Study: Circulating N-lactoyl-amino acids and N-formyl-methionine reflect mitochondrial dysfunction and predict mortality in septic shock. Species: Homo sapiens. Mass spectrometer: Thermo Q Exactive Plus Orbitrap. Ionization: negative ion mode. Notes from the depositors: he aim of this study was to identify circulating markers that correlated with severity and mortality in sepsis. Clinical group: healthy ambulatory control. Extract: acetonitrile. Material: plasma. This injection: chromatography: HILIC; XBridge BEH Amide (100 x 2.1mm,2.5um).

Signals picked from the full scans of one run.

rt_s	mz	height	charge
87	223.171	7.4e5	-
87	297.244	6.2e5	-
87	325.108	5.2e5	1
87	94.030	4.6e5	-
87	155.062	3.7e5	-
87	156.067	3.6e5	-
87	212.075	3.4e5	1
87	146.061	3.1e5	-
87	130.059	2.5e5	-
87	190.051	2.4e5	-
87	299.259	2.2e5	-
87	130.066	2.1e5	-
87	278.220	1.8e5	-
87	211.171	1.5e5	-
87	235.134	1.5e5	-
87	223.134	1.4e5	-
87	193.090	1.3e5	-
87	560.477	1.0e5	-
87	176.072	9.7e4	-
87	530.430	9.6e4	-
87	160.040	9.3e4	-
87	319.228	9.1e4	-
87	291.125	8.3e4	-
87	265.075	8.0e4	-
87	499.380	7.7e4	-
87	527.411	7.4e4	-
87	99.007	7.2e4	-
87	122.033	6.3e4	-
87	136.040	5.6e4	-
87	243.992	4.9e4	-
87	231.052	4.7e4	-
89	307.098	7.3e5	1
89	295.228	6.0e5	1
89	183.103	6.0e5	1
89	293.212	4.7e5	1
89	312.823	4.5e5	-
89	271.228	3.6e5	1
89	267.197	3.3e5	-
89	232.059	3.2e5	-
89	549.453	2.9e5	1
